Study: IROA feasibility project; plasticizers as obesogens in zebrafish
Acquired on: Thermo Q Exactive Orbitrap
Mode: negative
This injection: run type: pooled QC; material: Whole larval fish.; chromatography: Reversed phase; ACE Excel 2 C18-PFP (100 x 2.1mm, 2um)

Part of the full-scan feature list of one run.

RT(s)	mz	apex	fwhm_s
39	419.022	4.7e4	2
39	718.628	4.6e4	1
39	751.121	4.6e4	1
39	769.092	4.4e4	2
39	184.007	4.3e4	4
39	856.155	4.0e4	2
39	788.165	3.9e4	2
39	510.107	3.6e4	2
39	675.105	3.6e4	2
39	789.163	3.6e4	2
39	371.054	3.6e4	2
39	316.007	3.5e4	2
39	404.001	3.2e4	1
39	264.995	3.1e4	3
39	855.146	2.8e4	1
39	648.594	2.8e4	1
39	796.649	2.7e4	2
39	666.617	2.5e4	2
39	293.011	2.5e4	3
39	231.986	2.4e4	2
39	674.099	1.1e4	1
39	355.080	8.6e4	2
39	407.092	8.2e4	2
39	564.133	8.2e4	2
39	685.139	8.1e4	2
39	700.111	7.9e4	2
39	508.028	6.8e4	2
39	334.999	4.9e4	3
39	669.163	4.8e4	2
39	699.102	4.2e4	2
39	668.162	4.0e4	1
39	403.047	4.0e4	2
39	577.016	3.9e4	2
39	658.129	3.6e4	1
39	698.094	3.6e4	2
39	768.094	3.6e4	2
39	726.115	3.5e4	1
39	744.139	3.1e4	1
39	577.080	2.9e4	2
39	472.988	2.8e4	2
39	646.079	2.7e4	2
39	611.045	2.6e4	2
39	523.051	2.6e4	2
39	559.027	2.6e4	2
39	710.144	2.6e4	1
39	733.058	2.6e4	2
39	541.038	2.3e4	2
39	152.017	2.3e4	3
39	718.127	2.3e4	1
39	777.621	2.3e4	1
39	456.073	2.2e4	2
39	840.177	2.2e4	1
39	112.989	1.4e4	4
39	112.990	1.3e4	2
40	459.104	9.1e4	2
40	527.085	8.6e4	2
40	684.137	7.5e4	2
40	617.150	6.8e4	2
40	579.095	6.6e4	3
40	616.148	6.0e4	2
40	560.044	6.0e4	2
40	717.082	5.7e4	2
40	737.151	5.2e4	2
40	804.134	5.1e4	2
40	736.147	5.1e4	2
40	406.076	4.5e4	3
40	683.129	4.1e4	2
40	125.006	4.1e4	3
40	872.128	3.4e4	1
40	786.615	3.2e4	1
40	525.066	2.8e4	3
40	871.115	2.2e4	2
40	795.648	2.1e4	2
40	940.108	1.3e4	1
40	249.035	7.5e4	3
40	353.047	6.7e4	3
40	479.009	5.4e4	4
40	526.077	5.3e4	2
40	647.084	4.7e4	3
40	474.066	4.2e4	3
40	563.128	3.9e4	2
40	271.031	3.7e4	3
40	507.004	3.0e4	1
40	821.106	2.5e4	2
40	299.019	2.3e4	1
40	615.142	2.3e4	2
40	128.959	2.3e4	2
40	197.022	2.2e4	2
40	331.079	1.6e4	2
40	355.062	6.3e4	3
40	249.022	4.6e4	3
40	458.092	4.5e4	3
40	500.993	4.5e4	3
40	578.093	4.5e4	2
40	352.048	3.4e4	3
40	171.029	3.4e4	3
40	484.021	3.0e4	2
40	596.996	2.8e4	3
40	581.024	2.7e4	2
40	407.076	6.8e4	3
40	242.012	5.5e4	3
40	345.025	4.1e4	3
40	368.022	3.7e4	3
40	168.996	3.4e4	2
40	310.103	3.3e4	1
40	376.133	3.1e4	1
40	258.090	3.0e4	1
40	478.011	2.8e4	3
40	404.062	2.5e4	2
40	160.070	2.5e4	1
40	236.004	1.9e4	2
40	94.012	1.1e4	3
40	154.982	7.8e4	2
40	206.075	7.8e4	1
40	220.091	7.4e4	1
40	485.018	6.1e4	3
40	155.028	5.5e4	1
40	197.007	4.7e4	4
40	404.987	4.2e4	2
40	272.105	4.1e4	1
40	349.051	4.1e4	1
40	208.062	3.9e4	1
40	375.998	3.9e4	4
40	224.039	3.8e4	1
40	206.996	3.8e4	1
40	114.002	3.6e4	1
40	324.119	3.3e4	1
40	451.079	3.3e4	1
40	178.034	3.2e4	1
40	126.021	2.9e4	1
40	331.096	2.7e4	1
40	362.118	2.4e4	1
40	207.005	2.1e4	1
41	185.094	8.6e4	1
41	240.007	8.6e4	1
41	190.009	8.2e4	1
41	230.092	7.3e4	1
41	297.037	6.9e4	1
41	347.051	6.8e4	1
41	363.025	5.5e4	1
41	260.995	5.5e4	1
41	415.040	4.1e4	1
41	467.052	4.0e4	1
41	313.008	3.7e4	1
41	301.976	3.4e4	4
41	192.004	2.8e4	1
41	222.967	9.4e4	1
41	85.982	8.5e4	1
41	182.978	6.9e4	1
41	103.973	6.2e4	1
41	125.873	6.1e4	1
41	104.954	5.1e4	1
41	204.968	5.0e4	1
41	148.973	4.6e4	2
41	210.063	3.8e4	1
41	144.941	3.0e4	1
41	105.970	2.6e4	1
41	344.962	2.5e4	1
41	87.979	2.5e4	1
41	146.939	2.4e4	1
41	216.941	2.4e4	1
41	388.012	2.3e4	1
41	218.995	2.1e4	2
41	176.021	2.1e4	1
41	141.989	2.0e4	1
41	295.967	1.8e4	2
41	211.985	1.8e4	1
41	248.060	1.6e4	1
41	247.020	1.5e4	1
41	194.939	8.0e4	1
41	146.020	7.2e4	1
41	216.931	7.2e4	1
41	246.953	7.2e4	1
41	172.949	6.7e4	1
41	196.937	6.5e4	1
41	246.891	6.1e4	1
41	138.978	6.0e4	1
41	279.082	5.9e4	2
41	170.953	5.7e4	1
41	236.924	4.4e4	1
41	188.924	3.7e4	1
41	182.986	3.6e4	1
41	135.980	3.5e4	1
41	323.071	3.5e4	2
41	328.989	3.4e4	1
41	222.947	3.4e4	1
41	198.044	3.4e4	1
41	317.064	3.3e4	1
41	152.955	3.2e4	1
41	262.936	3.2e4	1
41	228.077	2.7e4	2
41	402.929	2.4e4	1
41	148.017	2.1e4	1
41	120.013	9.7e4	3
41	77.950	9.7e4	1
41	117.938	7.9e4	1
41	136.910	7.7e4	1
41	119.935	7.5e4	1
41	129.972	7.4e4	1
41	196.047	6.8e4	1
